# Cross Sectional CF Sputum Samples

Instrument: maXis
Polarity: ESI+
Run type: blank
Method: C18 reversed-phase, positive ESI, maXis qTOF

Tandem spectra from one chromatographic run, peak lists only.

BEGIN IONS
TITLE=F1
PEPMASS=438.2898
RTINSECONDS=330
86.060 145
95.049 162
98.949 318
111.086 177
135.047 139
148.990 156
154.983 999
176.045 137
266.268 250
284.275 126
END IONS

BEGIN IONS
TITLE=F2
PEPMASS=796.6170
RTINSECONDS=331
140.035 91
176.922 110
184.050 999
333.841 104
333.866 107
340.282 149
607.574 111
792.585 105
794.600 344
796.620 316
END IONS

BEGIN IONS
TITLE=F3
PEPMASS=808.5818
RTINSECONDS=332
120.932 149
163.127 77
184.050 999
195.082 72
207.984 117
212.081 73
337.264 93
339.273 102
725.506 75
806.571 76
END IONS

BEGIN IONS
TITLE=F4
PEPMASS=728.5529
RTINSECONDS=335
107.053 149
146.955 168
175.121 70
184.050 999
220.133 71
265.236 120
307.292 120
337.259 140
339.276 308
340.280 75
END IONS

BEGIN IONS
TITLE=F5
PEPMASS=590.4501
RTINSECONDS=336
86.058 188
86.073 152
104.073 999
105.034 154
105.066 173
124.966 243
176.040 139
184.050 707
240.086 133
590.445 553
END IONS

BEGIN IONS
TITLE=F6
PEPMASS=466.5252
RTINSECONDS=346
107.016 119
123.100 98
154.980 116
191.161 93
293.279 98
294.297 160
321.226 98
459.190 93
460.247 91
466.527 999
END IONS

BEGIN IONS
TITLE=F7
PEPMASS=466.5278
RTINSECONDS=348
154.983 171
213.206 163
241.151 178
242.270 198
257.087 171
293.831 161
294.305 284
344.874 156
367.065 163
466.525 999
END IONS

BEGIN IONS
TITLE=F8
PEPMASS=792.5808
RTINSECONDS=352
124.969 65
184.050 999
185.055 65
352.280 63
605.545 256
606.547 126
607.549 70
733.507 65
735.530 64
792.583 88
END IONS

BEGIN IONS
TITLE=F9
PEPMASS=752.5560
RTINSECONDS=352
121.072 140
146.954 333
184.050 999
307.283 196
337.262 252
339.278 184
361.264 467
550.504 155
571.463 329
613.545 152
END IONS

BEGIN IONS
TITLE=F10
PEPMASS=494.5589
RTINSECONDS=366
119.067 79
137.072 69
149.058 77
188.127 74
250.235 83
268.284 75
340.348 74
471.964 84
478.487 72
494.557 999
END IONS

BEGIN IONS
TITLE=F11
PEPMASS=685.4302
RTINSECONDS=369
141.154 157
184.052 363
216.897 142
357.815 140
547.467 140
548.527 162
552.334 144
608.402 168
665.484 223
685.434 999
END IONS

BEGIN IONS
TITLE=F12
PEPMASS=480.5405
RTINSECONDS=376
89.024 97
98.949 173
173.109 122
223.039 128
228.214 149
256.248 150
256.284 120
258.258 102
327.244 96
480.542 999
END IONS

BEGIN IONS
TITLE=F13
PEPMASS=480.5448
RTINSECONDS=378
128.080 86
154.983 89
228.247 83
256.278 89
280.284 80
310.304 83
337.084 80
371.344 86
463.255 77
480.540 999
END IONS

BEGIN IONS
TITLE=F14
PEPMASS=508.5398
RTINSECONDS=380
103.016 124
256.251 127
284.281 142
285.301 127
320.130 125
351.925 114
449.228 116
450.242 131
493.540 124
508.541 999
END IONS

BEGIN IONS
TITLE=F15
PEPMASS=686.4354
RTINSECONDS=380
125.029 101
168.093 103
184.050 999
237.090 99
280.111 104
295.113 122
497.274 122
553.337 103
683.552 101
686.436 945
END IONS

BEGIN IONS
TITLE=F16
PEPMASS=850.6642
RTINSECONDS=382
184.050 999
184.097 44
185.055 65
644.607 60
782.560 50
787.573 53
789.569 65
790.578 45
848.654 110
850.674 124
END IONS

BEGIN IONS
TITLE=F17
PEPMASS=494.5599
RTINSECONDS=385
89.024 32
111.080 26
133.056 32
242.258 37
270.300 52
322.335 64
445.941 27
490.599 34
492.557 42
494.559 999
END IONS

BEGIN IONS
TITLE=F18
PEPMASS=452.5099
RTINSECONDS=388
89.022 106
124.904 99
155.050 131
195.120 88
212.212 128
231.860 125
280.940 133
341.297 84
436.495 116
452.513 999
END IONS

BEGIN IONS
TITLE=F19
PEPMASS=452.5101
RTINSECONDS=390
123.084 101
138.112 120
154.981 90
161.132 118
198.095 109
239.137 90
249.965 92
269.180 87
322.296 93
452.509 999
END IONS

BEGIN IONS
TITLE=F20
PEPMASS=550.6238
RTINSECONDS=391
109.075 104
133.072 105
267.268 108
270.267 105
284.992 115
303.221 125
376.381 199
513.415 102
548.608 296
550.621 999
END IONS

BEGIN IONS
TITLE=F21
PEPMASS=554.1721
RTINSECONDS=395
223.044 999
225.045 353
299.046 342
300.045 491
355.056 870
356.063 584
357.055 242
371.092 708
372.095 380
551.623 561
END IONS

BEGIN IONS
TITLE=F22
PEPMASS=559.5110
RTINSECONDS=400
87.007 127
127.078 129
132.071 129
205.187 118
337.293 127
364.349 212
441.460 131
487.987 125
556.541 163
559.512 999
END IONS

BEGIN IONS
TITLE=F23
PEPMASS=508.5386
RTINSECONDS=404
95.051 46
238.236 44
256.247 113
257.252 60
284.282 64
352.353 43
449.225 48
493.552 47
505.306 52
508.539 999
END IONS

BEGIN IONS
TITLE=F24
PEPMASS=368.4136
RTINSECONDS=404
95.052 128
121.072 108
147.086 82
175.123 97
215.164 128
215.188 97
247.230 84
294.165 118
324.312 127
368.414 999
END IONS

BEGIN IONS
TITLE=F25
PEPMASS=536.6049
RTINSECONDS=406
224.884 85
263.236 81
281.279 230
282.262 999
283.268 222
284.262 111
299.289 381
492.542 108
534.590 114
536.606 978
END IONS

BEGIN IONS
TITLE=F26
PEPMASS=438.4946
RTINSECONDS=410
98.952 75
154.983 69
164.076 60
168.837 62
187.038 59
189.069 66
247.219 63
269.115 63
385.966 60
438.494 999
END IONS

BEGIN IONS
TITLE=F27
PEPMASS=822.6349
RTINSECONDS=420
146.955 124
184.050 999
761.543 43
763.554 80
818.600 66
822.634 148
END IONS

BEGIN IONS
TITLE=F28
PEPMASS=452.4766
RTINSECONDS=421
88.044 78
113.086 114
172.147 80
186.196 79
201.181 93
228.221 84
256.247 84
340.338 84
384.335 79
452.476 999
END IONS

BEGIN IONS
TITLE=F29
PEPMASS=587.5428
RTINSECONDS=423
124.962 110
163.053 102
261.177 105
269.232 175
307.091 114
367.256 112
449.235 173
529.354 186
585.467 173
587.541 999
END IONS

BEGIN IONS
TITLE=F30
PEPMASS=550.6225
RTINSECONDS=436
107.019 50
134.969 50
145.840 56
270.260 65
311.282 67
313.253 53
411.332 93
508.544 76
548.612 202
550.623 999
END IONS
